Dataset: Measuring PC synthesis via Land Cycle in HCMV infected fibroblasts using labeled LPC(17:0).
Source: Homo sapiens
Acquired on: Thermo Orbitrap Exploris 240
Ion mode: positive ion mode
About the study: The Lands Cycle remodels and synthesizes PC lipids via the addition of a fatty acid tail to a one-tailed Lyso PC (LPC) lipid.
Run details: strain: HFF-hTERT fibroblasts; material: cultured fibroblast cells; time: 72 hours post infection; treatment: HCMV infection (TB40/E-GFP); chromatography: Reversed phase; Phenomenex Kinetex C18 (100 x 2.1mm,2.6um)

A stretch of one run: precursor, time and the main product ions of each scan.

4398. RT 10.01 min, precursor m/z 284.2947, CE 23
284.2944 = 1000

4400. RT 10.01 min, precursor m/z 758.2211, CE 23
149.0450 = 147
184.0733 = 897
221.0850 = 183
228.9668 = 86
239.0953 = 148
281.0507 = 444
295.1034 = 98
299.0616 = 1000
341.0180 = 93
355.0699 = 470
359.0291 = 269
415.0367 = 500
429.0889 = 637
503.1071 = 531

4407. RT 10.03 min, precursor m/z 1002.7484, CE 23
145.9978 = 27
164.0084 = 65
202.0895 = 27
228.9628 = 20
386.2423 = 22
605.4893 = 48
703.4658 = 314
717.4819 = 56
731.4991 = 33
746.5079 = 1000
747.5157 = 23
760.5227 = 128
774.5395 = 140
861.7266 = 21

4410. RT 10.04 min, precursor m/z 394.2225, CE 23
56.9389 = 825
94.0311 = 760
96.0489 = 877
148.8213 = 819
228.9666 = 878
354.1755 = 1000

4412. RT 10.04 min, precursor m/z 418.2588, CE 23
315.0031 = 953
352.9147 = 1000

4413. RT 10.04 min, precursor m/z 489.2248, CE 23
76.0784 = 9
95.9323 = 8
97.1202 = 9
309.3439 = 8
329.1666 = 9
377.1879 = 23
433.2517 = 30
467.1653 = 11
471.4060 = 12
489.2252 = 1000

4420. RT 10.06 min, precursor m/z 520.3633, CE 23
164.8765 = 505
202.0897 = 1000
205.8496 = 513
222.9672 = 455
225.2451 = 500
273.0326 = 482
274.3045 = 490

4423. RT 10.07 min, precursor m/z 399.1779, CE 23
57.0699 = 7
116.1071 = 6
127.1119 = 5
134.1174 = 17
380.3524 = 11
381.3569 = 7
399.1776 = 1000

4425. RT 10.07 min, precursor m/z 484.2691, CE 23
89.0596 = 55
131.9615 = 38
133.0860 = 64
228.9646 = 71
328.9567 = 46
348.1516 = 46
399.1782 = 57
467.3580 = 54
484.2744 = 1000

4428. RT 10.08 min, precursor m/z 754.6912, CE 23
89.9450 = 133
102.1276 = 1000
119.1194 = 124
183.8914 = 156
184.0733 = 512
228.9684 = 152
307.8860 = 140
335.8279 = 132
347.2134 = 135
363.2891 = 452
392.2927 = 317
462.3267 = 158
569.5392 = 171
642.1742 = 190

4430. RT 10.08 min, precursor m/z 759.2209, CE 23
184.0734 = 1000
281.0507 = 197
282.0524 = 136
299.0617 = 355
300.0622 = 210
355.0702 = 120
359.0298 = 123
360.0297 = 137
415.0374 = 125
416.0379 = 139
429.0888 = 135
430.0886 = 264
503.1082 = 109
504.1080 = 236

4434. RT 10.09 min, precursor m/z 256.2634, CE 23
256.1866 = 7
256.2632 = 1000

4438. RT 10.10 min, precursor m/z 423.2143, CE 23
55.9778 = 10
74.9948 = 10
83.9796 = 9
133.0858 = 14
139.9058 = 10
202.0896 = 18
244.2652 = 9
309.3818 = 10
423.2140 = 1000

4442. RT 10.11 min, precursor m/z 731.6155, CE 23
184.0734 = 27
731.6146 = 1000

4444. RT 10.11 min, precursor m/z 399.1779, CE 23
134.1173 = 1000
154.9097 = 634
281.3260 = 734
399.1786 = 800

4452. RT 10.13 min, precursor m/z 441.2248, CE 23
51.9232 = 6
82.9576 = 6
325.3513 = 6
325.3811 = 5
416.8068 = 6
441.2243 = 1000

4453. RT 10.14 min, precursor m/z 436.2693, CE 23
66.9942 = 713
91.0410 = 642
128.1015 = 624
205.0016 = 659
228.9668 = 1000
413.7227 = 729

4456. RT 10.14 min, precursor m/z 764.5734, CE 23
85.1013 = 40
102.1277 = 1000
165.8360 = 31
184.0734 = 413
202.0895 = 49
248.1468 = 28
277.1861 = 27
291.0052 = 28
386.2791 = 39
387.2867 = 128
491.3718 = 31
551.3277 = 29
607.3900 = 137
663.4526 = 229

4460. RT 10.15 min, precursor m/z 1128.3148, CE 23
149.0449 = 174
221.0842 = 474
225.0429 = 230
239.0947 = 286
281.0507 = 239
295.1027 = 155
299.0615 = 403
300.0620 = 169
355.0698 = 1000
356.0700 = 446
359.0276 = 251
415.0367 = 174
429.0887 = 631
430.0893 = 416

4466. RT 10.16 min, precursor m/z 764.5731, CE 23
102.1276 = 163
103.1311 = 15
105.0906 = 11
184.0733 = 1000
185.0776 = 13
202.0895 = 21
228.9676 = 17
388.2953 = 11
608.3959 = 23
664.4572 = 42

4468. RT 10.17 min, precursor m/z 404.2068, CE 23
76.8928 = 848
108.0019 = 990
124.0969 = 916
302.6761 = 841
321.7777 = 958
372.1410 = 1000

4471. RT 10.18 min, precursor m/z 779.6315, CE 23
184.0733 = 1000
228.9656 = 25
270.8052 = 10
352.6627 = 10
542.2112 = 11
778.0584 = 11
779.6302 = 252

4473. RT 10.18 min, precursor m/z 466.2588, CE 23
149.9970 = 695
174.9565 = 645
228.9638 = 1000

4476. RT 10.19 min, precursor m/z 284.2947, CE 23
202.0777 = 8
284.2945 = 1000

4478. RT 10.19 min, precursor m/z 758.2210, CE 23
149.0453 = 180
184.0735 = 1000
202.0774 = 362
221.0848 = 142
225.0433 = 143
239.0950 = 143
281.0511 = 447
299.0619 = 992
341.0193 = 196
355.0699 = 426
359.0280 = 348
415.0372 = 413
429.0883 = 719
503.1073 = 537

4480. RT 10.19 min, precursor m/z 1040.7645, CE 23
164.0087 = 58
202.0780 = 147
203.0813 = 24
356.9831 = 22
428.9649 = 25
621.5230 = 25
643.5063 = 53
661.5137 = 21
741.4817 = 284
770.5063 = 53
783.5079 = 54
784.5235 = 1000
785.5285 = 48
798.5400 = 54

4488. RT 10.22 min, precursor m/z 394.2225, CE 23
72.0226 = 153
177.0985 = 164
202.0776 = 1000
284.8983 = 143

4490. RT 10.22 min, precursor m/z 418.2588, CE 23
58.0125 = 178
76.9811 = 141
103.9238 = 134
202.0778 = 1000
203.0822 = 183
228.9691 = 274
286.8516 = 145
287.0468 = 152
399.9900 = 154
408.4359 = 173

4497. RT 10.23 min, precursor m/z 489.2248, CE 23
167.9372 = 8
228.9701 = 23
377.1887 = 23
395.3484 = 9
433.2514 = 36
489.2253 = 1000

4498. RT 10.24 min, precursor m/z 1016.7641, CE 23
145.9978 = 23
164.0085 = 73
284.8665 = 14
372.2735 = 14
619.5057 = 58
637.5156 = 38
703.4683 = 19
717.4818 = 286
718.4802 = 16
731.4988 = 19
746.5119 = 39
760.5231 = 1000
761.5291 = 54
774.5372 = 58

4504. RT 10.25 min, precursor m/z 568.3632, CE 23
100.9993 = 561
116.0865 = 540
158.8782 = 567
177.0580 = 519
256.2392 = 576
388.0148 = 521
483.2711 = 1000
501.7937 = 562
551.5706 = 558

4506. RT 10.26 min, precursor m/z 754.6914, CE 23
102.1277 = 1000
145.8279 = 201
153.8249 = 215
184.0734 = 554
198.9584 = 191
202.0894 = 440
363.2893 = 660
392.2923 = 290
635.5387 = 236

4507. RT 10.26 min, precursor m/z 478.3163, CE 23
76.0323 = 682
108.0245 = 611
224.8216 = 679
228.9035 = 710
228.9691 = 1000
283.1503 = 808

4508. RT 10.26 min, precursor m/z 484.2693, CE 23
85.0636 = 46
89.0598 = 61
107.9669 = 72
133.0860 = 43
225.1668 = 49
298.0361 = 43
327.2016 = 109
341.4161 = 47
342.1455 = 48
383.3224 = 51
399.1776 = 122
428.3686 = 52
467.3557 = 46
484.2747 = 1000

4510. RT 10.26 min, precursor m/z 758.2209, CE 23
149.0451 = 96
184.0734 = 1000
281.0502 = 209
299.0619 = 366
300.0623 = 185
355.0702 = 228
356.0700 = 131
359.0287 = 134
415.0372 = 135
416.0371 = 188
429.0876 = 228
430.0894 = 198
503.1080 = 152
504.1064 = 304

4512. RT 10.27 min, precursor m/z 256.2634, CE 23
256.2631 = 1000

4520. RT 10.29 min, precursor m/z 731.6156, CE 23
184.0733 = 32
731.6147 = 1000

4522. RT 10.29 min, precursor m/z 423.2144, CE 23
63.4443 = 10
92.4304 = 10
122.2743 = 10
152.0420 = 10
375.7483 = 11
423.2138 = 1000

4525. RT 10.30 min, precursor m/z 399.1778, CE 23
116.1070 = 10
134.1175 = 17
202.0896 = 6
228.9638 = 7
380.3524 = 10
381.3558 = 10
399.1775 = 1000

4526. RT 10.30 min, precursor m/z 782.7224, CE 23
98.9660 = 105
102.1276 = 1000
121.9580 = 82
160.0219 = 95
184.0731 = 415
189.9355 = 89
200.0021 = 96
202.0895 = 149
211.7910 = 82
228.9639 = 120
529.1774 = 88
597.5705 = 161
599.5058 = 84
723.4951 = 272

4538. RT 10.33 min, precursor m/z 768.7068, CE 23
86.0965 = 155
164.7953 = 172
184.0732 = 1000
185.0769 = 238
228.9650 = 311
243.9738 = 174
244.9013 = 149
282.2327 = 167
583.5536 = 179
585.4839 = 288
626.2986 = 207
709.4768 = 296

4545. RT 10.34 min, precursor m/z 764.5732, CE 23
102.1277 = 164
103.1311 = 28
184.0733 = 1000
378.2795 = 11
385.9339 = 12
387.2891 = 38
388.2930 = 51
482.1281 = 11
492.3737 = 11
569.3320 = 11
576.7531 = 11
607.3936 = 15
608.3929 = 24
664.4559 = 47

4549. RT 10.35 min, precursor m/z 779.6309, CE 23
184.0732 = 1000
192.1339 = 11
202.0892 = 21
228.2289 = 12
228.9626 = 20
375.3250 = 10
413.0034 = 12
467.0420 = 12
592.4688 = 13
779.6296 = 249

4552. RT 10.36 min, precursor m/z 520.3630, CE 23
66.0028 = 543
115.0772 = 545
149.1373 = 497
175.1049 = 619
202.0896 = 1000
206.0413 = 527
229.0729 = 523
407.2086 = 513

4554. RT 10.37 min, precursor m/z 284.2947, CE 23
284.2945 = 1000

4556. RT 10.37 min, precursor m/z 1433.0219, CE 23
148.8432 = 100
204.0193 = 97
341.0483 = 100
561.4868 = 263
562.4922 = 107
575.5033 = 913
576.5060 = 1000
589.5170 = 840
590.5222 = 716
603.5350 = 175
604.5375 = 184
750.3254 = 109
955.7679 = 107
1001.8878 = 103

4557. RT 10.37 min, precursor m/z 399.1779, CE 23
61.0781 = 577
72.9454 = 633
74.0781 = 596
99.1092 = 560
116.1071 = 1000
134.1176 = 867
216.2571 = 560
228.9670 = 865
233.9205 = 568
340.2959 = 719

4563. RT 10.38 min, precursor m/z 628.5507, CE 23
144.9919 = 440
187.2101 = 502
202.0897 = 1000
413.7145 = 489

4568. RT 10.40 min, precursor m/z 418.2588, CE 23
83.8850 = 371
216.1559 = 384
228.9604 = 1000
228.9736 = 816

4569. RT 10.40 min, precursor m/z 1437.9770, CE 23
256.9594 = 172
274.9689 = 979
561.4890 = 159
575.5026 = 939
576.5075 = 625
589.5182 = 870
590.5230 = 655
836.4509 = 175
849.4648 = 867
850.4683 = 1000
863.4785 = 781
864.4805 = 927
877.4967 = 176
878.5039 = 211

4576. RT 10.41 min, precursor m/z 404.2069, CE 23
70.9373 = 808
149.0127 = 854
151.9227 = 1000
300.7508 = 830
352.3102 = 822

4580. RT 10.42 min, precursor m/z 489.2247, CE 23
54.0339 = 9
62.8905 = 9
77.9137 = 9
191.9408 = 8
377.1883 = 29
418.9958 = 13
433.2503 = 44
489.2255 = 1000

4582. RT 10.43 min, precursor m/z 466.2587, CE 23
64.0475 = 946
204.9800 = 804
272.2330 = 906
396.1136 = 1000

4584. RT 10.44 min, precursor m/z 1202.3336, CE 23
149.0450 = 172
221.0843 = 386
225.0429 = 231
239.0951 = 360
281.0510 = 332
295.1033 = 224
299.0615 = 602
300.0617 = 168
355.0697 = 1000
356.0708 = 335
359.0282 = 322
415.0369 = 282
429.0885 = 585
430.0903 = 341

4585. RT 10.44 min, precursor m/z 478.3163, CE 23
72.9036 = 795
96.8531 = 772
123.1366 = 629
134.0757 = 754
157.7982 = 642
167.1384 = 652
227.0769 = 704
228.9670 = 1000
355.3473 = 749
430.3315 = 820
437.0242 = 650
458.1859 = 786

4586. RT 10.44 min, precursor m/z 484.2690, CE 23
75.9764 = 57
89.0598 = 93
107.9668 = 65
133.0859 = 74
190.2067 = 53
202.0896 = 78
203.9837 = 54
215.1034 = 48
228.9710 = 67
327.1982 = 54
379.9039 = 49
399.1799 = 121
467.3595 = 96
484.2744 = 1000

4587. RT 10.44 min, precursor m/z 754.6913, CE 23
102.1276 = 1000
184.0740 = 351
194.1071 = 145
228.9679 = 220
362.2773 = 294
363.2836 = 283
373.1907 = 143
392.2927 = 153

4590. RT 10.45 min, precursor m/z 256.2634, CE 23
256.2632 = 1000

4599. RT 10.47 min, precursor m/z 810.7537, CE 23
102.1277 = 1000
170.0482 = 68
184.0733 = 364
187.9747 = 83
202.0779 = 374
228.9708 = 146
294.8243 = 73
643.3693 = 72
655.6545 = 84
678.6883 = 72
719.2778 = 81
723.4268 = 77
751.5175 = 121

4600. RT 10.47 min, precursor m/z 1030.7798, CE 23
158.0667 = 58
164.0088 = 83
202.0777 = 292
257.0149 = 63
298.7025 = 61
416.9958 = 52
633.5233 = 68
703.4670 = 186
706.4066 = 50
731.5001 = 364
746.5084 = 656
760.5256 = 125
774.5388 = 1000
904.3077 = 57

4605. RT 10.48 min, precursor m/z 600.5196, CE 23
77.0612 = 149
132.9292 = 237
202.0776 = 1000
213.1131 = 161
228.9680 = 373
340.7701 = 166

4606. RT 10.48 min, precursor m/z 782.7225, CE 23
102.1278 = 1000
135.1466 = 119
159.8246 = 113
184.0736 = 435
193.0665 = 108
202.0779 = 687
231.0054 = 110
423.7598 = 107
475.2323 = 109
597.5688 = 281
723.4968 = 312
724.4987 = 123
725.3890 = 115
742.9760 = 110

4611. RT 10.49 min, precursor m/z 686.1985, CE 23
202.0896 = 136
221.0852 = 196
341.0179 = 121
355.0699 = 431
356.0707 = 156
357.0690 = 257
359.0280 = 381
360.0295 = 174
361.0282 = 292
429.0884 = 395
430.0885 = 415
431.0869 = 1000
643.5870 = 174
686.2018 = 181

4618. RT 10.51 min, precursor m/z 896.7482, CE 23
100.0728 = 51
102.0994 = 56
102.1277 = 1000
121.9922 = 53
202.0893 = 95
360.1645 = 55
473.6916 = 53
592.7755 = 56
599.5032 = 312
844.8700 = 66
896.7426 = 259

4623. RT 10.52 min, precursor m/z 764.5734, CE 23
85.1012 = 48
102.1277 = 1000
184.0732 = 291
202.0894 = 53
228.9710 = 38
357.4068 = 32
387.2891 = 102
465.3932 = 74
479.4084 = 33
500.3935 = 38
508.5098 = 34
603.5309 = 41
607.3900 = 147
663.4528 = 231

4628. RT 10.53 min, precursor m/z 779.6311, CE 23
184.0733 = 1000
221.2598 = 13
228.9607 = 15
228.9722 = 13
269.0859 = 14
285.0172 = 13
351.3950 = 13
362.8938 = 12
387.2890 = 15
542.2484 = 15
562.8794 = 13
632.5579 = 15
656.8429 = 12
779.6302 = 299

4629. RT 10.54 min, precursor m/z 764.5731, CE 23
86.9292 = 13
102.1276 = 162
103.1310 = 18
184.0732 = 1000
202.0894 = 18
228.9644 = 20
257.1189 = 12
356.7748 = 11
465.3969 = 15
466.3979 = 12
487.8095 = 13
608.3947 = 16
664.4562 = 40

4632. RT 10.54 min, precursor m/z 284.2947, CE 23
284.2945 = 1000

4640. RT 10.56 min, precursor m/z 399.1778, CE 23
57.0699 = 10
116.1067 = 14
134.1178 = 16
380.3528 = 10
381.3561 = 8
399.1775 = 1000

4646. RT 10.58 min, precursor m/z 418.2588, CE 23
61.0481 = 803
108.8758 = 855
125.1553 = 817
209.2439 = 927
228.9699 = 1000

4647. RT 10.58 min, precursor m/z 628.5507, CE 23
79.0798 = 644
85.9937 = 681
206.7961 = 623
228.9683 = 1000

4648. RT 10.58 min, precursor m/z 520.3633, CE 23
58.9816 = 569
62.9916 = 547
152.0319 = 599
264.2690 = 1000
277.0473 = 538
278.1077 = 566
356.7999 = 562
427.2941 = 591

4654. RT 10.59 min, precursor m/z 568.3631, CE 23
74.9892 = 433
141.1033 = 420
158.9709 = 442
458.7798 = 458
483.2735 = 1000

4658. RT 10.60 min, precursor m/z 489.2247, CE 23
52.0380 = 8
199.8463 = 9
202.0894 = 13
333.2859 = 9
377.1885 = 24
433.2505 = 26
489.2250 = 1000

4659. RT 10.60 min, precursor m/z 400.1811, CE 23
54.9059 = 15
92.8938 = 15
116.1072 = 22
134.1179 = 21
153.9201 = 16
381.3559 = 19
400.1811 = 1000

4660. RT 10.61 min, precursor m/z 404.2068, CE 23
50.6267 = 708
56.7552 = 681
57.5789 = 671
60.7757 = 763
77.1656 = 665
96.3852 = 666
106.7474 = 657
136.4052 = 680
137.5903 = 684
151.0609 = 866
204.3398 = 742
311.0801 = 670
381.2603 = 1000

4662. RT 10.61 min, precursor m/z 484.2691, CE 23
89.0598 = 81
107.9665 = 48
117.0370 = 43
133.0859 = 95
232.8353 = 47
399.1771 = 106
467.3585 = 115
484.2748 = 1000

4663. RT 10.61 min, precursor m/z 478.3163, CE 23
228.9645 = 1000
297.8233 = 635
344.3532 = 623
345.8529 = 620

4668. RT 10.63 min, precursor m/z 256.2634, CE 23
256.2631 = 1000

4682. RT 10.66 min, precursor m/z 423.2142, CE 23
75.9515 = 11
89.0597 = 16
164.1794 = 9
195.0116 = 11
275.9715 = 13
423.2139 = 1000

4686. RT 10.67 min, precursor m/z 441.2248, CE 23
88.0449 = 5
329.3586 = 5
390.4617 = 5
434.4188 = 5
441.2242 = 1000

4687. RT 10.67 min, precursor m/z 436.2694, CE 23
96.9306 = 500
124.0706 = 456
201.1981 = 521
202.0896 = 1000
333.1453 = 608

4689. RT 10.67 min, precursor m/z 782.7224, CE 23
102.1277 = 1000
184.0737 = 495
202.0894 = 207
228.9708 = 292
234.2696 = 178
275.9715 = 131
383.0251 = 122
597.5720 = 395
723.4957 = 303

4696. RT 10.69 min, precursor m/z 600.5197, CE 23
196.9267 = 997
236.1140 = 903
275.1168 = 866
322.8783 = 931
395.2224 = 927
411.1934 = 856
577.1836 = 1000
580.6862 = 970

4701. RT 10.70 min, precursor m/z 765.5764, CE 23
86.0965 = 15
91.9276 = 10
102.1277 = 166
103.1313 = 24
184.0733 = 1000
202.0894 = 19
228.9648 = 13
387.2902 = 25
388.2932 = 34
608.3934 = 25
664.4567 = 34

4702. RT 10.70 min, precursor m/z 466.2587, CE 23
146.9346 = 147
202.0781 = 1000
203.0829 = 186
209.1444 = 144
254.1766 = 183
266.7186 = 179
310.6643 = 161
313.1978 = 162
408.4641 = 176
438.0896 = 166

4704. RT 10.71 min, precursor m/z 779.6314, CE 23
106.0382 = 15
184.0734 = 1000
202.0777 = 97
231.8725 = 14
387.8094 = 18
612.1730 = 18
756.7995 = 16
779.6304 = 277

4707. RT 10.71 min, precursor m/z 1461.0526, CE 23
202.0779 = 264
212.8051 = 51
228.9708 = 91
315.7624 = 56
366.7091 = 63
454.4210 = 54
534.0578 = 53
575.5042 = 67
589.5190 = 815
590.5239 = 103
601.5184 = 115
603.5343 = 1000
604.5367 = 75
916.0765 = 60

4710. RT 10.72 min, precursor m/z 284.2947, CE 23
202.0780 = 7
284.2946 = 1000

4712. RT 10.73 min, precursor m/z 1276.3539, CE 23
149.0450 = 174
202.0784 = 191
221.0847 = 419
225.0430 = 199
239.0950 = 356
281.0512 = 320
295.1027 = 155
299.0620 = 482
355.0702 = 1000
356.0706 = 371
359.0285 = 263
415.0374 = 202
429.0889 = 461
430.0903 = 256

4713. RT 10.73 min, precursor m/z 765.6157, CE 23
102.1277 = 172
103.1312 = 16
184.0734 = 1000
202.0778 = 63
228.9695 = 13
388.2936 = 23
565.3196 = 10
608.3964 = 18
627.7202 = 10
664.4566 = 33
765.6168 = 280
